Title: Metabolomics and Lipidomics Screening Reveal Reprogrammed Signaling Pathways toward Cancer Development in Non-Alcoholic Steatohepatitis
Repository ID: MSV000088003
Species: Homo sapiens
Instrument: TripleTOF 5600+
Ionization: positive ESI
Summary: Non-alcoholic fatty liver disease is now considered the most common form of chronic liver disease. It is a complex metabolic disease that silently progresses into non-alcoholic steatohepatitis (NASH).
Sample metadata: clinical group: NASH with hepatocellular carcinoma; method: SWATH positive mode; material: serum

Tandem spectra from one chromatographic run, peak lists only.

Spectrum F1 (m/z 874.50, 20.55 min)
<872.534, 79>
<871.564, 38>
<871.332, 43>
<870.514, 34>
<865.512, 41>
<864.590, 30>
<860.600, 51>
<859.524, 31>
<858.573, 42>
<858.490, 31>
<856.578, 35>
<855.545, 100>
<854.547, 43>
<852.559, 62>
<851.607, 34>
<851.552, 35>
<850.579, 40>
<741.524, 31>
<627.534, 52>
<601.515, 29>
<599.503, 43>
<441.187, 33>

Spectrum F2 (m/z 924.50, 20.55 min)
<922.663, 10>
<922.500, 11>
<922.015, 16>
<915.622, 10>
<914.552, 11>
<910.540, 11>
<909.544, 13>
<908.273, 11>
<907.617, 10>
<907.251, 8>
<905.585, 9>
<905.519, 10>
<904.571, 10>
<903.508, 16>
<887.562, 12>
<752.324, 10>
<628.535, 16>
<627.536, 33>
<529.185, 23>
<528.192, 44>
<527.182, 100>
<489.223, 11>

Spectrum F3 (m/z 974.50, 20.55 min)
<968.694, 51>
<968.498, 57>
<967.682, 51>
<965.465, 69>
<963.692, 69>
<962.638, 56>
<962.123, 50>
<960.133, 98>
<958.180, 72>
<957.848, 47>
<956.584, 50>
<955.584, 69>
<953.599, 63>
<952.598, 100>
<918.151, 58>
<902.216, 79>
<690.379, 53>
<576.343, 46>
<535.275, 47>
<506.260, 66>
<489.343, 51>
<489.225, 63>

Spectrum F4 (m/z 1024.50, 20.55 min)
<1022.745, 15>
<1022.538, 23>
<1018.660, 24>
<1017.651, 28>
<1016.439, 17>
<1015.422, 13>
<1013.649, 15>
<1011.661, 34>
<1010.843, 13>
<1010.691, 15>
<1007.667, 13>
<1006.618, 19>
<1005.703, 20>
<1003.475, 14>
<1002.709, 17>
<1002.469, 24>
<1001.562, 15>
<741.539, 35>
<713.506, 25>
<547.261, 14>
<528.176, 30>
<527.177, 100>

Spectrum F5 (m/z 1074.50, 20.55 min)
<1071.743, 52>
<1068.641, 100>
<1067.757, 43>
<1064.865, 69>
<1063.571, 43>
<1062.654, 78>
<1061.448, 52>
<1060.648, 52>
<1060.565, 43>
<1059.025, 77>
<1058.707, 48>
<1058.538, 52>
<1057.325, 60>
<1056.733, 95>
<1055.731, 47>
<1055.407, 60>
<1055.340, 52>
<1055.249, 52>
<1043.936, 60>
<742.537, 43>
<739.508, 50>
<711.497, 64>

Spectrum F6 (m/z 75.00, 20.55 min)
<73.065, 5>
<72.082, 5>
<72.046, 3>
<70.066, 7>
<69.045, 16>
<68.998, 3>
<65.041, 5>
<61.029, 18>
<60.082, 7>
<60.049, 12>
<59.050, 100>
<56.052, 3>
<55.055, 5>
<53.038, 12>
<53.002, 18>
<51.024, 5>

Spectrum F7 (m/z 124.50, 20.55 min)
<122.095, 30>
<121.090, 13>
<121.028, 46>
<119.086, 18>
<118.086, 100>
<115.053, 14>
<114.089, 15>
<108.077, 35>
<94.057, 15>
<93.032, 14>
<91.053, 21>
<79.051, 13>
<77.039, 27>
<73.065, 41>
<72.081, 23>
<67.051, 14>
<66.041, 14>
<65.038, 62>
<60.049, 13>
<59.073, 40>
<59.049, 99>
<58.065, 45>

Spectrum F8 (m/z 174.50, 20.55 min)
<172.105, 9>
<170.096, 14>
<167.066, 9>
<164.134, 10>
<163.039, 10>
<161.101, 11>
<159.153, 12>
<159.068, 13>
<158.153, 100>
<158.098, 10>
<151.116, 12>
<149.022, 54>
<147.101, 12>
<135.102, 12>
<135.042, 21>
<134.098, 10>
<105.070, 12>
<102.090, 12>
<91.052, 13>
<77.037, 10>
<73.064, 15>
<57.068, 9>

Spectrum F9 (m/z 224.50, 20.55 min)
<220.181, 36>
<219.172, 13>
<217.109, 16>
<214.089, 13>
<207.166, 18>
<206.163, 17>
<205.158, 100>
<204.093, 11>
<177.053, 15>
<173.081, 12>
<159.065, 19>
<157.101, 11>
<149.022, 82>
<145.102, 19>
<129.067, 12>
<121.028, 14>
<119.084, 11>
<105.068, 13>
<93.067, 12>
<91.052, 11>
<69.069, 12>
<57.068, 10>

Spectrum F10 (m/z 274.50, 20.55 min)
<270.279, 4>
<256.300, 6>
<205.086, 9>
<150.026, 11>
<149.023, 100>
<121.027, 4>
<57.070, 4>

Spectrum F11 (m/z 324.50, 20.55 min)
<320.292, 43>
<319.290, 68>
<317.120, 68>
<314.345, 32>
<307.218, 38>
<305.305, 29>
<304.300, 100>
<301.145, 54>
<281.247, 33>
<263.241, 34>
<201.150, 46>
<199.171, 30>
<185.081, 47>
<151.098, 47>
<147.080, 58>
<139.003, 40>
<135.118, 34>
<129.018, 33>
<112.897, 47>
<111.120, 37>
<98.984, 29>
<57.070, 43>

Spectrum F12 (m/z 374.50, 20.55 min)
<371.309, 18>
<368.315, 17>
<367.242, 20>
<365.155, 21>
<364.301, 18>
<363.309, 47>
<361.364, 24>
<360.358, 100>
<357.277, 59>
<355.276, 17>
<355.071, 48>
<335.293, 18>
<333.284, 32>
<328.263, 17>
<327.253, 24>
<266.997, 21>
<241.185, 17>
<195.124, 19>
<185.080, 37>
<149.022, 89>
<147.079, 17>
<129.018, 26>

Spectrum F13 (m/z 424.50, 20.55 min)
<415.236, 13>
<413.340, 9>
<407.336, 25>
<404.239, 10>
<403.231, 34>
<389.341, 19>
<361.223, 28>
<330.164, 11>
<329.158, 54>
<273.097, 32>
<269.137, 12>
<260.158, 9>
<259.153, 50>
<257.070, 9>
<217.033, 32>
<213.074, 25>
<186.083, 14>
<185.080, 100>
<157.012, 45>
<139.001, 41>
<129.017, 71>
<111.006, 8>

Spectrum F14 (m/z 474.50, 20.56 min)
<468.387, 73>
<467.371, 59>
<465.359, 100>
<463.340, 36>
<451.364, 91>
<449.359, 59>
<448.350, 34>
<447.345, 78>
<445.119, 42>
<433.361, 46>
<431.352, 60>
<429.334, 74>
<429.089, 30>
<415.353, 54>
<405.339, 35>
<403.353, 54>
<387.323, 30>
<341.019, 35>
<281.247, 63>
<279.232, 41>
<133.086, 29>
<105.070, 57>

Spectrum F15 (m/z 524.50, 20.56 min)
<521.326, 26>
<519.386, 15>
<519.306, 14>
<515.373, 15>
<512.414, 31>
<510.399, 16>
<509.382, 20>
<508.358, 23>
<507.356, 47>
<506.330, 23>
<505.329, 63>
<504.316, 31>
<503.316, 79>
<501.395, 29>
<501.303, 20>
<495.388, 17>
<490.230, 46>
<489.229, 100>
<369.171, 22>
<281.052, 31>
<249.113, 28>
<105.069, 36>

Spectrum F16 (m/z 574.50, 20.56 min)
<571.338, 49>
<569.441, 32>
<569.329, 20>
<567.326, 23>
<561.488, 30>
<561.384, 38>
<561.302, 19>
<559.475, 60>
<559.371, 33>
<558.371, 41>
<557.447, 22>
<557.373, 76>
<556.440, 56>
<553.411, 34>
<551.636, 52>
<551.380, 38>
<550.629, 100>
<550.383, 23>
<535.399, 32>
<521.420, 21>
<517.386, 28>
<279.231, 33>

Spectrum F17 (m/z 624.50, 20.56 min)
<622.399, 25>
<621.396, 50>
<620.470, 32>
<619.481, 72>
<617.446, 45>
<616.449, 23>
<615.437, 70>
<613.182, 21>
<612.183, 52>
<611.337, 27>
<611.187, 49>
<610.186, 100>
<609.437, 31>
<608.404, 20>
<607.441, 25>
<605.442, 25>
<604.423, 21>
<601.412, 40>
<600.471, 40>
<356.070, 23>
<355.070, 65>
<221.082, 20>

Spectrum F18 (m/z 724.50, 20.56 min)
<722.529, 6>
<721.556, 3>
<719.539, 5>
<718.501, 3>
<716.525, 6>
<715.536, 10>
<714.527, 30>
<713.483, 16>
<712.477, 8>
<711.478, 13>
<711.391, 4>
<705.580, 15>
<704.578, 48>
<703.574, 100>
<703.431, 5>
<702.552, 20>
<701.555, 24>
<701.411, 7>
<682.452, 4>
<441.183, 6>
<185.075, 5>
<184.072, 76>

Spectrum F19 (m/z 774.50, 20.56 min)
<769.499, 48>
<768.488, 67>
<767.500, 100>
<766.537, 33>
<764.554, 39>
<763.455, 34>
<763.197, 32>
<760.530, 66>
<760.213, 49>
<759.568, 37>
<759.224, 51>
<758.584, 49>
<758.222, 76>
<756.555, 39>
<753.484, 45>
<752.500, 41>
<751.518, 37>
<750.487, 38>
<421.779, 34>
<298.346, 36>
<284.332, 33>
<184.073, 79>

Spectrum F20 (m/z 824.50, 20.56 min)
<822.592, 9>
<821.513, 12>
<820.585, 12>
<817.628, 9>
<816.568, 21>
<815.548, 8>
<815.480, 11>
<814.564, 17>
<812.540, 26>
<811.519, 19>
<810.595, 12>
<806.552, 8>
<804.619, 15>
<803.627, 11>
<802.599, 17>
<800.562, 12>
<741.522, 8>
<443.191, 12>
<442.193, 25>
<441.189, 100>
<425.213, 37>
<184.074, 15>

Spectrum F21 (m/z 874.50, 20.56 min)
<872.578, 50>
<872.412, 46>
<870.552, 50>
<866.693, 40>
<863.561, 100>
<862.586, 41>
<860.541, 46>
<859.526, 65>
<856.539, 87>
<855.553, 90>
<854.545, 56>
<853.570, 43>
<852.569, 88>
<851.532, 42>
<713.506, 35>
<627.542, 45>
<604.544, 37>
<603.527, 78>
<600.509, 41>
<599.495, 37>
<577.520, 35>
<489.350, 42>

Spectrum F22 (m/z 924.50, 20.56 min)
<922.684, 17>
<919.324, 14>
<914.576, 16>
<914.063, 15>
<911.556, 16>
<909.599, 12>
<909.522, 14>
<908.272, 21>
<903.534, 12>
<901.521, 21>
<772.288, 14>
<710.355, 12>
<708.379, 13>
<628.538, 21>
<627.537, 39>
<529.188, 15>
<528.181, 34>
<527.179, 100>
<523.342, 22>
<503.306, 14>
<489.223, 17>
<441.193, 13>

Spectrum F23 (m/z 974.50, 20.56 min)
<972.510, 100>
<972.138, 93>
<969.711, 67>
<968.659, 80>
<966.698, 80>
<965.606, 53>
<964.775, 60>
<963.462, 60>
<962.613, 70>
<961.606, 66>
<959.038, 46>
<957.629, 83>
<954.861, 59>
<953.709, 50>
<953.587, 73>
<951.382, 46>
<950.603, 80>
<846.206, 66>
<741.545, 47>
<696.339, 54>
<676.389, 84>
<497.319, 48>

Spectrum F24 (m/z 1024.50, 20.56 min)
<1021.638, 76>
<1019.587, 59>
<1017.671, 76>
<1012.550, 54>
<1011.692, 54>
<1010.705, 35>
<1009.565, 38>
<1008.492, 41>
<1005.537, 48>
<1004.035, 43>
<1003.673, 65>
<1003.137, 59>
<1002.617, 38>
<1001.566, 86>
<741.527, 49>
<713.500, 39>
<629.322, 53>
<615.234, 34>
<543.272, 40>
<528.197, 65>
<527.176, 100>
<523.327, 35>

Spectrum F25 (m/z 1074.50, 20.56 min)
<1071.692, 28>
<1069.931, 45>
<1069.673, 82>
<1068.711, 34>
<1067.636, 56>
<1066.852, 42>
<1065.750, 56>
<1065.432, 76>
<1064.713, 39>
<1063.862, 45>
<1062.042, 50>
<1061.656, 34>
<1058.626, 34>
<1058.540, 31>
<1056.733, 100>
<1055.613, 34>
<1053.794, 44>
<1053.631, 34>
<1053.201, 33>
<1052.725, 36>
<814.343, 29>
<713.502, 41>

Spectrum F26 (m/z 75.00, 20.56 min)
<70.062, 5>
<69.044, 13>
<65.039, 5>
<61.028, 5>
<60.048, 10>
<59.049, 100>
<58.027, 4>
<54.006, 4>
<53.040, 6>
<53.003, 11>

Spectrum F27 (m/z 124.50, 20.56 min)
<122.092, 22>
<121.090, 19>
<121.027, 33>
<119.085, 10>
<118.084, 100>
<114.091, 15>
<109.071, 11>
<108.079, 22>
<107.072, 20>
<97.064, 12>
<93.056, 24>
<91.052, 19>
<79.051, 18>
<77.037, 18>
<73.063, 57>
<72.080, 25>
<67.051, 13>
<65.038, 37>
<59.072, 22>
<59.049, 90>
<58.064, 77>
<51.022, 9>

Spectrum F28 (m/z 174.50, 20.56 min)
<170.089, 12>
<163.127, 11>
<163.039, 14>
<159.157, 9>
<158.152, 100>
<158.097, 15>
<157.091, 15>
<156.081, 11>
<150.025, 12>
<149.022, 40>
<147.104, 9>
<137.090, 12>
<135.100, 23>
<135.042, 16>
<121.088, 11>
<117.056, 10>
<102.092, 13>
<97.067, 9>
<91.054, 12>
<89.060, 9>
<73.064, 13>
<59.048, 14>

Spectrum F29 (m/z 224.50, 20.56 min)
<222.110, 14>
<220.183, 27>
<219.173, 13>
<218.107, 13>
<217.108, 21>
<207.174, 19>
<206.164, 17>
<205.159, 90>
<177.129, 14>
<177.055, 18>
<173.079, 14>
<165.065, 16>
<159.065, 23>
<158.027, 12>
<155.071, 17>
<149.098, 13>
<149.022, 100>
<145.104, 14>
<133.099, 15>
<121.030, 14>
<69.068, 13>
<57.069, 12>

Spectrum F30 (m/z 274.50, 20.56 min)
<270.284, 4>
<256.300, 6>
<205.088, 7>
<150.027, 11>
<149.024, 100>
<121.029, 4>
<57.070, 3>
